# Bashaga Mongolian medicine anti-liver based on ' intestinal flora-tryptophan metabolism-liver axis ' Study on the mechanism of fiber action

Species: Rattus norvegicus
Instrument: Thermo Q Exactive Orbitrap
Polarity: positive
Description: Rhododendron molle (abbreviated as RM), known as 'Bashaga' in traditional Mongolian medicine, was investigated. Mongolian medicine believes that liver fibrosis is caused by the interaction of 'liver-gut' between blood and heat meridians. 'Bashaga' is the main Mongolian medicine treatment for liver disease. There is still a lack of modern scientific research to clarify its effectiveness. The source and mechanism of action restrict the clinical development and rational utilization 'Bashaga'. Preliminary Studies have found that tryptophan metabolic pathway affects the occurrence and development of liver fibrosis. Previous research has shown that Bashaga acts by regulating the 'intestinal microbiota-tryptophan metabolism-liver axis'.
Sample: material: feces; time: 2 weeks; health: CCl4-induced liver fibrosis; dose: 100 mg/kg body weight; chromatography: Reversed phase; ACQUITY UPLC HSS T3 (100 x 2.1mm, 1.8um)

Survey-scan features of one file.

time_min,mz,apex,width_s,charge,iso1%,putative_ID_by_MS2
6.30,439.320,5.7e6,11,1,31,C29H43O3+
6.30,483.344,4.9e6,11,1,30,
6.30,111.021,4.9e6,24,-,-,
6.30,647.509,2.6e6,9,1,39,
6.34,298.347,2.5e7,11,1,21,C20H44N+
6.34,453.336,6.9e6,11,1,32,C30H45O3+
6.34,426.261,6.6e6,9,1,24,
6.34,471.347,4.2e6,11,1,28,
6.34,418.331,2.7e6,9,1,32,C26H44NO3+
6.38,300.290,7.6e6,11,1,18,
6.41,487.342,7.0e6,11,1,32,
6.41,343.263,4.6e6,11,1,28,
6.41,469.331,2.3e6,11,1,33,
6.45,316.321,3.0e7,11,1,19,
6.45,355.263,2.0e7,11,1,26,
6.45,413.266,1.3e7,11,1,26,
6.45,409.342,3.0e6,11,1,28,
6.48,376.259,6.8e7,9,1,20,
6.48,391.284,4.2e7,11,1,25,
6.48,373.273,2.9e7,11,1,24,
6.48,398.241,7.1e6,9,1,25,
6.48,309.257,4.8e6,11,1,25,
6.48,803.542,4.1e6,9,1,61,
6.52,330.336,3.0e6,9,1,22,C20H44NO2+
6.56,440.277,5.2e6,9,1,24,
6.59,415.211,6.3e6,9,1,27,
6.59,528.337,3.2e6,11,1,27,C24H50NO11+
6.66,286.310,5.2e6,13,1,19,
6.74,314.305,3.1e6,11,1,20,C19H40NO2+
6.77,111.021,6.3e6,22,-,-,
6.84,441.336,5.6e7,9,1,33,C29H45O3+
6.84,459.346,2.6e7,9,1,31,C29H47O4+
6.84,443.352,2.3e7,15,1,32,
6.84,423.325,1.6e7,13,1,30,
6.84,483.344,1.6e7,11,1,32,
6.84,440.277,1.5e7,19,1,21,
6.84,177.164,5.9e6,11,1,12,
6.84,328.321,4.3e6,9,1,21,
6.84,407.330,3.8e6,15,1,27,C29H43O+
6.84,413.341,3.3e6,11,1,28,C28H45O2+
6.84,367.299,3.2e6,11,1,28,C26H39O+
6.84,310.310,3.2e6,9,1,23,
6.84,233.153,2.9e6,9,1,15,
6.84,247.169,2.6e6,13,1,16,C16H23O2+
6.84,385.342,2.6e6,9,1,22,
6.88,183.080,4.4e7,9,1,14,C13H11O+
6.88,473.326,4.5e6,9,1,30,C29H45O5+
6.88,118.065,4.2e6,9,-,-,
6.92,425.341,2.1e7,17,1,32,C29H45O2+
7.02,209.154,4.2e6,11,1,15,C13H21O2+
7.06,427.357,6.0e7,11,1,31,C29H47O2+
7.06,409.346,1.7e7,11,1,33,C29H45O+
7.06,445.367,6.3e6,11,1,32,
7.10,316.321,3.9e6,11,1,19,
7.13,520.340,3.8e6,9,-,-,LPC 18:2; C26H50NO7P [M+H]+
7.13,260.074,3.2e6,9,-,-,
7.17,544.340,3.0e6,11,1,32,LPC 20:4; C28H50NO7P [M+H]+
7.24,441.336,2.8e7,8,1,30,C29H45O3+
7.24,604.324,1.3e7,10,1,37,
7.24,423.325,8.7e6,17,1,39,C29H43O2+
7.24,415.320,5.4e6,10,1,28,
7.24,459.346,4.9e6,8,1,28,
7.24,177.164,4.1e6,10,-,-,
7.24,478.292,3.8e6,10,1,41,
7.24,426.357,3.7e6,8,-,-,
7.24,851.639,3.5e6,6,-,-,
7.24,473.324,3.3e6,10,1,40,
7.24,468.368,3.2e6,8,-,-,
7.24,582.342,3.2e6,11,1,33,C34H48NO7+
7.24,395.330,2.8e6,8,1,35,
7.27,357.278,1.6e9,8,1,27,
7.27,785.591,6.0e8,8,1,52,
7.27,339.268,1.2e8,8,1,25,
7.27,807.573,9.8e7,8,1,51,
7.27,375.289,5.1e7,8,1,27,
7.27,415.281,3.9e7,8,1,27,
7.27,767.581,2.7e7,8,1,55,
7.27,321.257,2.1e7,8,1,18,C24H33+
7.27,215.179,1.8e7,8,1,20,C16H23+
7.27,243.210,1.5e7,8,1,15,C18H27+
7.27,229.195,9.7e6,8,1,16,C17H25+
7.27,195.138,9.4e6,10,1,15,C12H19O2+
7.27,221.153,8.9e6,8,1,17,C14H21O2+
7.27,189.164,8.7e6,8,1,14,C14H21+
7.27,175.148,8.3e6,8,1,17,
7.27,147.117,7.4e6,8,-,-,
7.27,275.200,7.1e6,8,1,16,
7.27,247.169,6.9e6,10,1,17,
7.27,135.117,6.6e6,10,-,-,
7.27,201.164,6.0e6,10,1,18,
7.27,133.101,5.6e6,10,-,-,
7.27,261.185,5.5e6,8,1,18,
7.27,531.272,5.4e6,10,1,32,
7.27,161.132,5.4e6,10,-,-,
7.27,839.510,5.0e6,8,1,50,
7.27,203.179,5.0e6,10,1,22,
7.27,207.138,5.0e6,8,-,-,
7.27,118.065,4.5e6,10,-,-,
7.27,119.086,4.4e6,8,-,-,
7.27,490.246,4.4e6,10,1,21,
7.27,181.122,4.0e6,8,-,-,
7.27,235.169,4.0e6,8,1,22,
7.27,121.101,3.6e6,8,-,-,
7.27,149.132,3.6e6,10,1,13,
7.27,263.200,3.5e6,10,-,-,
7.27,301.216,3.5e6,8,1,23,
7.27,146.060,3.5e6,10,-,-,
7.27,823.541,3.3e6,8,1,53,
7.27,145.101,2.9e6,10,-,-,
7.27,187.148,2.9e6,8,-,-,
7.27,608.419,2.9e6,8,1,41,
7.27,163.148,2.9e6,8,-,-,
7.27,249.185,2.8e6,10,-,-,
7.27,159.117,2.7e6,10,-,-,
7.27,192.065,2.5e6,13,-,-,
7.34,783.576,5.4e6,6,1,52,
7.34,520.339,4.7e6,8,1,32,LPC 18:2; C26H50NO7P [M+H]+
7.34,542.321,3.6e6,10,1,25,
7.34,473.240,2.5e6,12,1,27,
7.38,355.263,2.5e7,8,1,26,
7.38,373.273,2.5e7,8,1,26,
7.38,408.310,1.2e7,8,1,22,
7.38,500.259,8.2e6,11,1,24,
7.38,413.266,7.4e6,8,1,23,
7.38,337.252,4.2e6,8,-,-,
7.41,427.357,1.0e7,9,1,33,C29H47O2+
7.41,149.096,6.0e6,9,-,-,
7.41,409.346,5.5e6,9,1,26,C29H45O+
7.45,394.277,3.6e6,11,1,29,
7.52,457.331,5.2e7,9,1,31,C29H45O4+
7.52,411.326,2.5e6,11,1,36,
7.56,439.320,4.9e6,9,1,35,C29H43O3+
7.56,313.273,3.1e6,11,1,20,
7.56,369.242,2.8e6,9,1,28,C24H33O3+
7.60,425.341,2.5e6,9,1,40,C29H45O2+
7.67,459.347,3.1e6,9,1,32,
7.74,454.292,3.4e7,9,1,23,LPE 16:0; C21H44NO7P [M+H]+
7.74,237.221,4.7e6,9,1,17,
7.74,255.232,4.6e6,9,1,18,C16H31O2+
7.74,457.367,2.8e6,9,1,32,C30H49O3+
7.89,371.294,5.8e7,9,1,27,C25H39O2+
7.92,496.340,2.6e7,9,1,25,LPC 16:0; C24H50NO7P [M+H]+
7.92,300.272,4.9e6,11,1,18,C18H38NS+
7.92,428.373,3.9e6,9,1,32,
8.03,279.232,6.0e6,11,1,19,C18H31O2+
8.03,329.268,4.4e6,11,1,20,C19H37O4+
8.03,443.352,4.3e6,11,1,29,
8.03,351.250,3.2e6,9,1,19,
8.03,311.258,2.4e6,11,-,-,
8.07,415.320,6.2e6,9,1,29,
8.07,522.355,2.8e6,9,1,26,LPC 18:1; C26H52NO7P [M+H]+
8.07,468.368,2.5e6,9,1,31,
8.14,439.320,5.1e6,11,1,27,C29H43O3+
8.14,480.308,3.9e6,11,1,23,LPE 18:1; C23H46NO7P [M+H]+
8.22,438.297,5.5e6,9,1,21,
8.25,326.287,4.4e6,17,1,22,C20H40NS+
8.29,293.247,2.5e6,24,1,20,
8.33,409.346,2.4e7,9,1,30,C29H45O+
8.33,427.357,2.1e7,9,1,31,C29H47O2+
8.33,522.355,6.4e6,11,1,30,LPC 18:1; C26H52NO7P [M+H]+
8.33,457.331,5.8e6,9,1,32,C29H45O4+
8.33,205.159,4.0e6,9,1,14,C14H21O+
8.36,443.352,4.3e7,9,1,31,
8.36,425.341,2.2e7,9,1,31,C29H45O2+
8.36,281.247,9.0e6,11,1,19,
8.36,235.169,8.1e6,9,1,16,
8.36,415.303,4.6e6,9,-,-,
8.40,277.216,3.8e6,17,1,17,C18H29O2+
8.40,249.185,3.4e6,9,1,16,
8.54,359.294,6.0e6,9,1,24,C24H39O2+
8.58,263.237,7.9e6,11,1,21,
8.58,351.250,3.7e6,13,1,19,
8.58,330.264,2.5e6,11,1,20,
8.69,277.180,1.2e7,9,1,18,
8.69,262.144,5.3e6,9,1,14,
8.69,409.331,3.4e6,9,1,27,C25H45O4+
8.76,409.346,1.3e7,9,1,33,C29H45O+
8.76,427.357,8.0e6,9,1,31,C29H47O2+
8.76,427.282,3.3e6,9,1,27,
8.76,405.300,2.5e6,9,-,-,
8.83,425.341,4.6e6,11,1,30,C29H45O2+
8.87,383.294,4.7e6,9,1,28,
8.87,439.357,2.9e6,9,1,29,
8.87,401.305,2.6e6,9,-,-,C26H41O3+
8.91,441.336,9.2e6,11,1,33,
8.91,459.347,9.0e6,11,1,30,
8.91,379.284,8.9e6,9,1,26,C23H39O4+
8.91,423.325,4.4e6,11,1,28,C29H43O2+
8.91,141.983,3.6e6,96,-,-,
8.91,409.331,2.9e6,11,-,-,C25H45O4+
8.94,214.216,3.1e6,11,1,14,C13H28NO+
8.98,281.247,3.5e6,13,1,19,
9.05,427.357,9.4e6,11,1,29,C29H47O2+
9.09,149.023,2.8e7,11,1,9,
9.09,279.159,4.1e6,11,1,15,
9.09,205.086,3.6e6,11,1,13,C12H13O3+
9.13,279.232,3.0e6,13,1,18,
9.16,283.263,3.4e7,9,1,18,
9.16,265.252,2.9e7,9,1,19,C18H34O2 [M+H-H2O]+
9.16,247.242,7.3e6,9,1,19,C18H31+
9.16,469.292,3.3e6,24,-,-,C22H46O8P+
9.20,359.294,3.6e7,9,1,25,C24H39O2+
9.20,341.283,6.9e6,9,1,28,
9.20,323.273,2.4e6,9,-,-,C24H35+
9.23,139.988,1.2e7,109,-,-,
9.23,441.336,9.4e6,11,1,32,C29H45O3+
9.23,483.344,4.5e6,9,1,33,
9.23,443.315,2.9e6,9,1,30,
9.34,265.252,6.7e7,11,1,20,C18H34O2 [M+H-H2O]+
9.34,283.263,6.3e7,11,1,20,
9.34,247.242,1.5e7,11,1,18,C18H31+
9.34,398.220,7.2e6,11,1,20,
9.34,312.326,5.3e6,24,1,24,C20H42NO+
9.34,482.324,4.4e6,9,1,23,
9.34,353.267,3.0e6,11,1,20,
9.34,455.313,2.7e6,15,1,35,
9.38,697.521,2.9e6,6,1,44,
9.38,439.246,2.9e6,11,1,22,
9.45,425.341,2.1e7,9,1,31,
9.45,407.331,7.3e6,9,1,36,
9.45,429.318,6.3e6,11,1,24,
9.45,443.352,3.2e6,9,1,27,C29H47O3+
9.45,189.164,2.4e6,11,1,15,
9.49,427.357,6.2e7,9,1,32,C29H47O2+
9.49,409.346,5.7e7,9,1,30,C29H45O+
9.49,177.164,1.1e7,9,1,13,
9.49,324.289,8.9e6,9,1,19,
9.49,391.335,8.0e6,9,1,28,
9.49,393.299,4.4e6,11,1,23,
9.49,245.190,3.2e6,9,-,-,C17H25O+
9.52,365.305,6.3e6,9,1,26,C23H41O3+
9.66,371.294,1.7e7,9,1,27,C25H39O2+
9.66,309.242,4.0e6,9,1,17,
9.66,277.216,2.7e6,9,1,17,C18H29O2+
9.66,463.342,2.4e6,11,2,45,
9.70,299.258,3.2e7,9,1,19,
9.70,253.252,9.7e6,9,1,18,C17H33O+
9.70,281.247,9.6e6,9,1,20,C18H33O2+
9.70,263.237,7.0e6,9,1,21,
9.70,453.336,3.3e6,9,1,28,
9.70,321.240,3.2e6,9,-,-,
9.70,245.226,2.9e6,9,-,-,C18H29+
9.70,396.204,2.9e6,9,1,18,
9.74,524.371,6.6e6,13,1,30,LPC 18:0; C26H54NO7P [M+H]+
9.74,371.367,2.4e6,67,1,34,C27H47+
9.77,455.334,2.5e7,11,1,25,C24H48NaO6+
9.81,776.571,3.2e6,11,1,42,C38H82NO14+
9.88,441.372,3.8e7,11,1,33,
9.88,423.362,2.4e7,11,1,32,
9.88,732.545,4.2e6,11,1,44,
9.92,688.519,5.5e6,11,1,36,
9.95,237.221,7.6e6,11,1,18,
9.95,469.329,6.0e6,11,1,30,
9.95,255.232,5.8e6,9,-,-,C16H31O2+
9.95,429.336,5.5e6,9,1,32,C28H45O3+
9.95,644.493,4.6e6,11,1,37,
9.95,287.258,4.0e6,9,-,-,C17H35O3+
9.99,269.247,1.5e7,9,1,17,
9.99,600.467,5.6e6,11,1,35,C30H62O10 [M+NH4]+
9.99,219.211,3.9e6,11,-,-,
9.99,293.247,3.7e6,11,1,19,C19H33O2+
9.99,280.263,2.7e6,11,1,22,
10.02,269.284,3.8e6,9,1,18,
10.06,407.315,9.6e6,9,1,26,C25H43O4+
10.06,556.441,4.5e6,9,1,32,
10.06,411.360,3.5e6,13,1,29,
10.06,433.340,2.4e6,11,1,24,
10.10,512.415,3.7e6,11,1,32,
10.10,437.362,3.2e6,22,1,32,C27H49O4+
10.10,591.365,3.0e6,6,-,-,
10.10,569.383,2.6e6,6,1,41,
10.10,441.297,2.4e6,6,1,33,
10.13,263.237,1.5e7,9,1,20,C18H31O+
10.13,355.284,1.3e7,9,1,24,
10.13,337.273,1.3e7,9,1,24,
10.13,300.289,1.1e7,9,1,21,
10.13,245.226,5.6e6,9,1,19,C18H29+
10.13,568.427,3.2e6,15,1,44,
10.13,468.389,3.0e6,11,1,23,
10.13,379.284,2.8e6,9,-,-,
10.17,379.320,3.7e6,9,-,-,C24H43O3+
10.31,439.357,1.3e7,9,1,31,
10.31,421.346,3.6e6,9,1,34,
10.31,482.368,2.4e6,13,1,24,
10.31,462.274,2.4e6,9,1,39,
10.35,313.273,8.7e6,9,1,20,
10.35,331.224,6.8e6,13,1,19,
10.35,281.247,6.1e6,9,1,23,
10.35,267.268,4.2e6,9,-,-,C18H35O+
10.35,425.341,2.9e6,9,1,33,C29H45O2+
10.35,285.278,2.6e6,11,-,-,
10.38,309.242,8.9e6,13,1,22,C19H33O3+
10.38,277.216,3.8e6,13,1,21,C18H29O2+
10.38,438.342,3.4e6,11,-,-,
10.42,146.118,3.2e6,58,-,-,C7H16NO2+
10.45,464.289,6.0e6,9,1,26,
10.45,497.360,4.1e6,11,1,35,
10.45,394.316,3.3e6,9,1,21,C20H44NO6+
10.45,442.307,2.8e6,9,-,-,
10.45,457.367,2.5e6,9,1,32,
10.49,139.988,2.5e7,67,-,-,
10.49,112.018,1.6e7,52,-,-,
10.49,326.305,9.0e6,9,1,18,
10.49,111.522,3.2e6,58,-,-,
10.53,415.357,2.6e6,9,1,28,
10.53,455.349,2.4e6,9,1,30,
10.56,111.021,3.8e7,58,-,-,
10.56,295.263,1.3e7,11,1,21,
10.56,263.237,6.7e6,11,1,20,
10.56,132.531,3.0e6,52,-,-,
10.56,245.226,2.6e6,11,-,-,
10.60,451.318,5.3e6,9,1,35,
10.63,141.983,9.7e6,62,-,-,
10.63,131.534,7.1e6,64,-,-,
10.63,181.014,5.6e6,62,-,-,
10.63,184.985,4.6e6,58,1,7,
10.63,429.336,4.4e6,13,1,27,
10.67,393.299,5.8e6,9,-,-,C24H41O4+
10.67,427.357,4.7e6,11,1,35,C29H47O2+
10.67,409.346,4.6e6,9,1,33,
10.67,207.017,2.5e6,60,-,-,
10.70,375.325,1.9e7,9,1,24,
10.70,154.990,1.1e7,62,-,-,
10.70,393.336,8.8e6,11,1,26,C25H45O3+
10.70,113.964,2.9e6,60,-,-,
10.70,169.977,2.7e6,67,-,-,
10.70,309.242,2.4e6,9,-,-,
10.74,110.020,3.2e7,52,1,1,
10.74,448.294,6.3e6,9,1,26,
10.74,256.263,6.2e6,9,-,-,
10.74,182.985,4.7e6,67,-,-,
10.74,426.312,3.7e6,6,1,30,
10.74,338.341,2.6e6,13,1,26,C22H43NO [M+H]+
10.78,110.522,2.6e6,47,-,-,
10.78,409.310,2.6e6,9,1,30,
10.81,311.258,2.6e6,28,-,-,
10.85,423.362,2.5e7,9,1,33,
10.85,441.372,7.3e6,9,1,28,
10.85,567.402,6.5e6,11,1,43,
10.85,205.017,2.5e6,75,-,-,
10.92,481.365,4.9e6,34,-,-,
10.92,545.384,4.1e6,19,2,55,
10.92,495.344,3.4e6,9,1,29,
10.92,333.240,2.4e6,17,1,20,
10.95,425.341,6.5e6,9,1,30,
10.95,443.352,5.9e6,9,1,34,C29H47O3+
10.95,523.371,3.8e6,15,2,66,
10.99,131.162,8.8e6,73,-,-,
10.99,455.349,7.0e6,9,1,39,
10.99,501.358,3.9e6,24,2,50,
10.99,478.305,2.9e6,6,1,36,
11.03,393.351,8.9e6,9,1,31,
11.03,690.477,3.0e6,13,1,52,C36H68NO11+
11.03,337.167,3.0e6,6,-,-,
11.03,602.426,2.7e6,15,1,39,C32H60NO9+
11.03,479.346,2.5e6,26,2,52,
11.03,646.451,2.4e6,15,1,50,C34H64NO10+
11.06,411.362,1.4e7,9,1,35,C29H47O+
11.06,497.360,7.6e6,11,1,40,
11.06,896.629,3.1e6,24,1,48,
11.06,357.300,3.0e6,9,-,-,C21H41O4+
11.06,339.289,2.6e6,9,-,-,
11.06,256.263,2.6e6,9,-,-,C16H34NO+
11.10,499.339,1.3e7,9,1,31,
11.10,459.346,5.0e6,9,1,34,C29H47O4+
11.10,852.603,3.4e6,24,1,40,
11.13,621.469,3.5e6,6,1,41,
11.13,501.297,3.5e6,6,-,-,
11.13,808.577,3.1e6,24,1,48,
11.13,499.373,2.9e6,13,2,46,
11.21,270.279,4.8e6,9,-,-,
11.21,483.365,3.1e6,9,-,-,
11.24,369.297,4.1e6,8,-,-,
11.24,720.524,3.7e6,19,1,49,
11.24,764.550,3.3e6,21,1,41,
11.24,484.352,3.3e6,6,1,39,
11.24,461.362,2.5e6,6,1,43,
11.28,297.279,1.2e8,8,1,21,
11.28,265.252,3.1e7,8,1,20,C18H34O2 [M+H-H2O]+
11.28,336.289,2.3e7,8,1,22,C21H38NO2+
11.28,247.242,1.1e7,8,1,18,C18H31+
11.28,283.263,1.0e7,8,1,18,
11.28,315.289,9.2e6,8,1,22,C19H39O3+
11.31,848.629,3.1e6,9,1,42,C42H90NO15+
11.35,483.381,6.7e6,9,1,36,
11.35,804.603,3.2e6,11,1,47,
11.38,591.459,3.7e6,9,1,39,
11.38,569.477,2.7e6,9,-,-,
11.42,425.377,4.1e6,13,1,31,C30H49O+
11.42,760.576,4.1e6,11,1,42,
11.46,335.255,2.1e7,8,1,21,
11.46,313.273,1.7e7,8,1,20,
11.46,413.341,8.1e6,8,1,24,C28H45O2+
11.46,299.258,7.2e6,8,-,-,
11.46,716.550,5.3e6,8,1,39,
11.46,281.247,3.6e6,8,-,-,
11.46,273.257,3.3e6,8,-,-,C20H33+
11.46,253.252,2.4e6,8,-,-,
11.49,672.524,5.1e6,9,1,45,
11.53,481.365,5.0e6,26,1,40,
